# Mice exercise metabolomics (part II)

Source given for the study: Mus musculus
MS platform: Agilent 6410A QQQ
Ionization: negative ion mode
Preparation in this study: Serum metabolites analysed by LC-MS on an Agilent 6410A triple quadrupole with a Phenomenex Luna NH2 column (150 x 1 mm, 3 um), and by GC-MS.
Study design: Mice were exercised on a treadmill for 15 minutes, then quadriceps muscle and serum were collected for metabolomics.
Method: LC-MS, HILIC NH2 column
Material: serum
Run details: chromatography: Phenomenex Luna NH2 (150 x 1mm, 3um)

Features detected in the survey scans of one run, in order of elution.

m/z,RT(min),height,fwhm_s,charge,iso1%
152.886,12.08,7.2e2,23,-,-
417.074,12.08,7.2e2,8,-,-
280.983,12.08,6.8e2,61,-,-
314.906,12.10,6.8e2,27,-,-
164.837,12.13,9.3e2,81,-,-
271.158,12.16,8.8e2,44,-,-
330.977,12.16,7.6e2,37,-,-
174.830,12.16,6.9e2,35,-,-
285.101,12.18,1.5e3,55,-,-
341.033,12.23,9.6e2,104,-,-
317.093,12.25,7.1e2,23,-,-
472.250,12.25,6.6e2,19,-,-
263.056,12.26,1.3e3,37,-,-
330.078,12.26,9.4e2,11,-,-
347.089,12.26,7.4e2,8,-,-
248.045,12.28,2.0e3,74,-,-
227.203,12.28,8.7e2,21,-,-
330.917,12.30,1.1e3,16,-,-
292.891,12.30,9.0e2,6,-,-
196.905,12.35,8.3e2,37,-,-
255.824,12.35,7.2e2,21,-,-
252.980,12.38,6.7e2,14,-,-
663.356,12.38,6.7e2,12,-,-
161.843,12.40,1.1e3,42,-,-
292.895,12.40,1.0e3,5,-,-
329.093,12.40,7.7e2,59,-,-
503.277,12.40,7.7e2,15,-,-
174.833,12.41,7.6e2,18,-,-
347.091,12.43,9.3e2,49,-,-
235.184,12.43,8.1e2,32,-,-
271.160,12.43,8.0e2,11,-,-
132.869,12.43,7.5e2,11,-,-
304.065,12.43,7.5e2,22,-,-
366.888,12.43,7.2e2,32,-,-
327.018,12.45,1.2e3,66,-,-
263.054,12.45,1.2e3,12,-,-
168.837,12.45,1.1e3,58,-,-
199.172,12.45,9.3e2,22,-,-
336.902,12.46,1.1e3,20,-,-
388.136,12.46,7.6e2,19,-,-
